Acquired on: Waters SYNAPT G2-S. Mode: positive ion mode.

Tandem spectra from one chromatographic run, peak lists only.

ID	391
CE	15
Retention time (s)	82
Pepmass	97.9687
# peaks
87.5057   999
END

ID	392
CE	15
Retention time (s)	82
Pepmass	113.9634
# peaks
80.8144   999,
113.9633   825
END

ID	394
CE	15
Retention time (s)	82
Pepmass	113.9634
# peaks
72.9378   999
END

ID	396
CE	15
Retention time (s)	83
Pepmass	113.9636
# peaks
94.7379   999
END

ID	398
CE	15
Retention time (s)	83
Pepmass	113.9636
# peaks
70.6223   999,
90.0448   826
END

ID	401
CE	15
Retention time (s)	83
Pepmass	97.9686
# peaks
88.5915   999,
94.0494   785
END

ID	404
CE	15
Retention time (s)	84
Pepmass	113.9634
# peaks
73.7718   502,
84.1353   999
END

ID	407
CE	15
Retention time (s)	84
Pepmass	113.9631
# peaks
95.0783   999
END

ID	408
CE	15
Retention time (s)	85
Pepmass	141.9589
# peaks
84.9567   999,
104.0058   683
END

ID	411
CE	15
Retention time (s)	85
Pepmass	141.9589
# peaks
62.9817   615,
126.0921   999
END

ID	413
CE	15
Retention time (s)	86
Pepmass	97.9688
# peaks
66.6090   432,
81.4007   999
END

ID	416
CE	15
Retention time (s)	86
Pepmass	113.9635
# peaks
113.9635   999
END

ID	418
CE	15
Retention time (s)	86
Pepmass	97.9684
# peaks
58.6329   605,
74.8048   447,
84.7199   500,
87.3985   999,
95.6837   657
END

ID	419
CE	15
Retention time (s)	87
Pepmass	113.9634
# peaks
70.3337   999,
96.9596   457
END

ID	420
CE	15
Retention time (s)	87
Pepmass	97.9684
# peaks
77.8379   999
END

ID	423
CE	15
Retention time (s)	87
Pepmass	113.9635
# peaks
58.6097   999,
91.7686   999
END

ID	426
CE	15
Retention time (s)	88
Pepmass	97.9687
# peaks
82.7342   999
END

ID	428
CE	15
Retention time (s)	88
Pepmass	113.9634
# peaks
51.0093   881,
58.2773   789,
65.2629   736,
91.6645   946,
112.0095   999
END

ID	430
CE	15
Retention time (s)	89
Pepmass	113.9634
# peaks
113.9606   999
END

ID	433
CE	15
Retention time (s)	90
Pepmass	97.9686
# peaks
50.4038   665,
75.0956   791,
79.1382   999
END

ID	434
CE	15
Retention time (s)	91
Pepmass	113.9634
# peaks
56.8528   949,
92.2426   999,
111.4887   893
END

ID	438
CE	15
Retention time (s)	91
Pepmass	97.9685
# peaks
50.6822   542,
54.2837   999
END

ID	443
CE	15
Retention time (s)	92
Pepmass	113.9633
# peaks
56.4674   908,
58.7150   999,
60.6514   380,
63.1348   760,
107.5571   560
END

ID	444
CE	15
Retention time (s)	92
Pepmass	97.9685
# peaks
79.8720   999
END

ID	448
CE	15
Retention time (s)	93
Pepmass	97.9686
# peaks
68.9653   999,
69.3288   482,
71.1037   586,
78.1362   620
END

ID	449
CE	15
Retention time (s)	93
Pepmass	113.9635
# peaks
93.1411   999
END

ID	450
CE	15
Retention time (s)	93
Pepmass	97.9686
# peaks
58.9841   999
END

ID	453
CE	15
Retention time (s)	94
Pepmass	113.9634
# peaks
51.3616   999,
61.4205   465,
72.9377   197,
74.1308   186,
76.2610   256,
103.3801   323,
109.2845   279
END

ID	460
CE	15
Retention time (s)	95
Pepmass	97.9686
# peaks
69.0762   500,
80.9715   999,
81.8611   535
END

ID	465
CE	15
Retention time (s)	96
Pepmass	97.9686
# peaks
50.0865   66,
55.6541   86,
63.2143   52,
67.2618   62,
90.0162   999,
95.3657   90
END

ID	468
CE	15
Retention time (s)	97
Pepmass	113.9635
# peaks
72.9363   999
END

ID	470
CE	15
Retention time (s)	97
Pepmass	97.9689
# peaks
59.4391   411,
74.9535   555,
89.1348   853,
91.7298   999
END

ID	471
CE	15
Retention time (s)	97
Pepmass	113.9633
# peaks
72.9351   999
END

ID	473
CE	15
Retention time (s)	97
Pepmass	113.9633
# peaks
72.9382   999,
113.9629   695
END

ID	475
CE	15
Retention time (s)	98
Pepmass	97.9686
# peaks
53.8189   431,
60.9254   431,
79.0551   590,
79.1824   500,
80.3091   999,
87.5566   522
END

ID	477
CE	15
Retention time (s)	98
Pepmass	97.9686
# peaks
77.8717   999
END

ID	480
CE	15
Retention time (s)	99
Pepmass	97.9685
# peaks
52.7620   452,
53.8559   666,
71.1063   539,
87.0298   999,
87.9983   404
END

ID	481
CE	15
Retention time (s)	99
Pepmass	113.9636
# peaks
63.2752   592,
72.9351   575,
101.7995   999
END

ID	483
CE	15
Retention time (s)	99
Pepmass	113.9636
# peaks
95.0015   999
END

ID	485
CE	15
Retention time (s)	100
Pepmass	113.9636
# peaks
72.1625   508,
98.4802   999,
109.6387   615
END

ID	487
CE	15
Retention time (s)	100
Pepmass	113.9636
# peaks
86.2995   999
END

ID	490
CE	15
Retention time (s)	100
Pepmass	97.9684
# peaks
57.4152   226,
61.4372   274,
73.1220   306,
74.5812   516,
75.6010   419,
79.1816   999,
92.4649   242
END

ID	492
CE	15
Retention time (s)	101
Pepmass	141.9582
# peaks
98.9615   999,
100.0485   695,
119.5426   825
END

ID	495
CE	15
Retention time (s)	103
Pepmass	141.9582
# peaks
63.4172   999
END

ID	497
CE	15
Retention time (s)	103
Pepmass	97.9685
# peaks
52.5487   999,
88.2035   624
END

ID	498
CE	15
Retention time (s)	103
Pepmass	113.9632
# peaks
80.7375   999
END

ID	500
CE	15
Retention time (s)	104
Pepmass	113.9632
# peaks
113.0332   999
END

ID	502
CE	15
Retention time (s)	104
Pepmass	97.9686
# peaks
55.8615   522,
56.3314   454,
62.5112   567,
69.0226   450,
80.8396   431,
85.2192   999,
85.5095   500,
87.2196   704
END

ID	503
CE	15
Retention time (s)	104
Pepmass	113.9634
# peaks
110.6863   999,
113.9647   511
END

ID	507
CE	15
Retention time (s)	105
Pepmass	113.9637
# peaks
61.3404   264,
63.2500   999,
68.0228   320,
83.2598   547,
83.6257   999
END

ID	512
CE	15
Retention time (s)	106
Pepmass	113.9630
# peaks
61.1839   749,
106.9031   999
END

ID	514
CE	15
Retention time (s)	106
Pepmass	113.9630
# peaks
97.8007   999
END

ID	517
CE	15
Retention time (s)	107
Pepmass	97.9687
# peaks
66.6194   999
END

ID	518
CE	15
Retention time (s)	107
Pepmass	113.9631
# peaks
72.9355   999,
109.3532   349
END

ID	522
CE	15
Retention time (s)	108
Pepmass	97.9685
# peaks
94.3614   999
END

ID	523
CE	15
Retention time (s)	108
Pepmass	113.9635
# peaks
113.9641   999
END

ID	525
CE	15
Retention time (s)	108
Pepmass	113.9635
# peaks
72.9362   999
END

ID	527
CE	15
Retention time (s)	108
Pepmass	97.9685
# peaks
66.5598   515,
68.0004   592,
71.3497   999,
86.3685   636,
87.2717   484
END

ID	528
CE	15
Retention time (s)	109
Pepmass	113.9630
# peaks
81.9221   999
END

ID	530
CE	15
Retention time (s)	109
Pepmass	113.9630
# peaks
60.1016   999
END
